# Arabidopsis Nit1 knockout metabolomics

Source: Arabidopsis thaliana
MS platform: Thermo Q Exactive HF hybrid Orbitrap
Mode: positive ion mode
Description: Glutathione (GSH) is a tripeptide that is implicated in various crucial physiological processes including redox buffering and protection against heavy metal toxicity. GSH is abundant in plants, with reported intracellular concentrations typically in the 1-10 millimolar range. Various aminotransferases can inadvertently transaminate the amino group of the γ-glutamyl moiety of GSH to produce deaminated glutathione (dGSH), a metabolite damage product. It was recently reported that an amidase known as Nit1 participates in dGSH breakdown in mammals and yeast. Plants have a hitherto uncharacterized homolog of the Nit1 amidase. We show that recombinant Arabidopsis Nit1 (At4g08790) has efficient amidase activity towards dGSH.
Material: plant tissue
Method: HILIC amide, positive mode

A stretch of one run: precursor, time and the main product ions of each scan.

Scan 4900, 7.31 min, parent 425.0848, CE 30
other peaks: 425.1381; 425.2205. main peaks: 425.0849.

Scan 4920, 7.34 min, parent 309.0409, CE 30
other peaks: 77.2566; 264.9997. main peaks: 309.0408.

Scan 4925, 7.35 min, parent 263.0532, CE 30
other peaks: 117.0569; 126.0913; 130.0495; 209.1282. main peaks: 263.0533.

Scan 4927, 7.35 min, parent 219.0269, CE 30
other peaks: 60.1045; 63.1892; 70.0465; 87.3639; 135.2723; 184.9736; 187.3495. main peaks: 216.4516; 219.0259.

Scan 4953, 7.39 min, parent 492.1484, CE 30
other peaks: 123.0311; 123.0418; 214.0417. main peaks: 492.1482.

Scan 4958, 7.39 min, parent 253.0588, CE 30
other peaks: 71.0669; 89.9483; 104.0966; 210.9394. main peaks: 253.0586.

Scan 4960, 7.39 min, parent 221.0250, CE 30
other peaks: 109.1416; 158.0607. main peaks: 130.0659; 175.0874; 221.0244.

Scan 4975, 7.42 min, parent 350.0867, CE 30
other peaks: 350.1830. main peaks: 350.0836.

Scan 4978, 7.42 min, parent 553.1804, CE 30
main peaks: 391.1271; 553.1804.

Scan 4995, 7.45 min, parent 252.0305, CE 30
other peaks: 63.0047; 63.0087. main peaks: 252.0305.

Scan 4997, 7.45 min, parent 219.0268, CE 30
other peaks: 146.9103. main peaks: 219.0267.

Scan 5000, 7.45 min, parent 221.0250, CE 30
main peaks: 92.5343; 133.5049; 175.0862; 204.0642; 221.0255.

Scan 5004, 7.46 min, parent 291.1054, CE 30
other peaks: 231.1449. main peaks: 291.1053.

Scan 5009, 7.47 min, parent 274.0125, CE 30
other peaks: 168.9334. main peaks: 274.0125.

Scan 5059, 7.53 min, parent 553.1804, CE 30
main peaks: 391.1270; 553.1802.

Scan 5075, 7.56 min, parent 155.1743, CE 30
main peaks: 87.0442; 155.1741.

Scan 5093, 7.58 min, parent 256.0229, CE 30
other peaks: 256.0228. main peaks: 152.9595.

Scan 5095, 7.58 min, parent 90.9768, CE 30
main peaks: 50.3556; 51.7559; 55.6858; 57.1146; 73.8340.

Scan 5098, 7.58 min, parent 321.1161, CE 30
other peaks: 158.0616. main peaks: 321.1158.

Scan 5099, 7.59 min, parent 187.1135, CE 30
other peaks: 143.0317. main peaks: 125.0211; 187.1133.

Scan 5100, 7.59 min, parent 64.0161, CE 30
main peaks: 52.2383; 52.4336; 53.2576; 55.4425; 56.9620; 56.9845; 59.4734; 59.8710; 61.3025; 61.9666.

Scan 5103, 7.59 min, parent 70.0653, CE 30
other peaks: 68.0497. main peaks: 70.0653.

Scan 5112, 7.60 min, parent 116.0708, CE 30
main peaks: 70.0653; 116.0708.

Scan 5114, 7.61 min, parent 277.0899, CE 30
other peaks: 233.0399. main peaks: 277.0897.

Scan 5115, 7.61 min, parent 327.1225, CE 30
other peaks: 70.0653; 327.1223. main peaks: 116.0707; 212.0590.

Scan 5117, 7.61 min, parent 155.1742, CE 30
main peaks: 87.0442; 155.1742.

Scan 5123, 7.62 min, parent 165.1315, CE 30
other peaks: 85.0285; 103.0391; 105.1104. main peaks: 165.1315.

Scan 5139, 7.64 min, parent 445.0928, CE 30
other peaks: 126.0528. main peaks: 130.9775; 234.0410.

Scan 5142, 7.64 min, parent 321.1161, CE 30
other peaks: 80.2751. main peaks: 321.1159.

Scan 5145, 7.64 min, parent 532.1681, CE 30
other peaks: 130.9775. main peaks: 234.0410; 321.1158.

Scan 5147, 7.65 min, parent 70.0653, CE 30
other peaks: 68.0497. main peaks: 70.0653.

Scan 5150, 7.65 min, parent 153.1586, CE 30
other peaks: 85.0286. main peaks: 153.1586.

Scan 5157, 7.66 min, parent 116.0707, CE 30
main peaks: 70.0653; 116.0708.

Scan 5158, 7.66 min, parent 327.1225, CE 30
other peaks: 70.0653; 327.1222. main peaks: 116.0708; 212.0590.

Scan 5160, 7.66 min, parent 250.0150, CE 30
other peaks: 142.0267; 186.1128; 232.1177. main peaks: 146.9514; 250.0149.

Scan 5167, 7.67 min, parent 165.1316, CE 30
other peaks: 85.0285; 103.0392; 105.1104. main peaks: 165.1316.

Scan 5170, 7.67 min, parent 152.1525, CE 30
other peaks: 152.1237; 152.1743; 152.1818. main peaks: 152.1524.

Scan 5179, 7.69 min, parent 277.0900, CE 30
other peaks: 69.2692. main peaks: 277.0896.

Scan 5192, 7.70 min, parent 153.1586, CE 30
main peaks: 66.1156; 68.1297; 153.1586.

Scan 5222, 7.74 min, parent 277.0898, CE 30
other peaks: 130.0502. main peaks: 277.0896.

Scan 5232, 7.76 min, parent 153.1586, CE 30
other peaks: 68.1297. main peaks: 66.1156; 153.1586.

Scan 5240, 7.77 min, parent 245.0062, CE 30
other peaks: 70.0652; 86.0965; 130.0500; 132.0656; 142.0313; 210.0766; 227.1015. main peaks: 245.0061.

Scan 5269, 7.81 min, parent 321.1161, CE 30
other peaks: 321.0260; 321.1865; 321.2054. main peaks: 321.1158.

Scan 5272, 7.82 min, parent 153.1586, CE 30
other peaks: 68.1297; 135.0637. main peaks: 66.1156; 153.1586.

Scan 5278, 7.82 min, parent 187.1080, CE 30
other peaks: 112.9998. main peaks: 70.0653; 187.1079.

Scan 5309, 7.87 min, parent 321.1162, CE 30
other peaks: 154.0862; 217.0898. main peaks: 321.1158.

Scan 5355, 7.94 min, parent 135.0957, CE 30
other peaks: 90.0742; 117.0849. main peaks: 93.0739; 135.0957.

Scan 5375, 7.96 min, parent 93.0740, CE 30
other peaks: 56.8119; 68.6796; 90.7131. main peaks: 93.0740.

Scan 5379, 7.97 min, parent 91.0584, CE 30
other peaks: 73.0480. main peaks: 91.0586.

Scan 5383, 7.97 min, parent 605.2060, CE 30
other peaks: 93.0740. main peaks: 135.0957.

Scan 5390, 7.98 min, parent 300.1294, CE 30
main peaks: 90.0551.

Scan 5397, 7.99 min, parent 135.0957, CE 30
other peaks: 90.0739. main peaks: 93.0739; 135.0957.

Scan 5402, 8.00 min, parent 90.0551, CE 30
main peaks: 57.6998; 90.0551.

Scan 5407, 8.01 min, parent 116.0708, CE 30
main peaks: 70.0653; 116.0708.

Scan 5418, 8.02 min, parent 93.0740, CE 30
other peaks: 53.8163; 65.9691; 76.9889. main peaks: 93.0741.

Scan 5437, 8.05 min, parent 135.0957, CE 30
other peaks: 90.0744; 117.0852. main peaks: 93.0739; 135.0958.

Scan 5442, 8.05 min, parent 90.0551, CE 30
other peaks: 71.9738. main peaks: 90.0552.

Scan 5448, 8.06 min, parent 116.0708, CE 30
main peaks: 70.0653; 116.0708.

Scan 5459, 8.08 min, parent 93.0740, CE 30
main peaks: 93.0741.

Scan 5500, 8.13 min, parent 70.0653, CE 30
other peaks: 68.0496. main peaks: 70.0653.
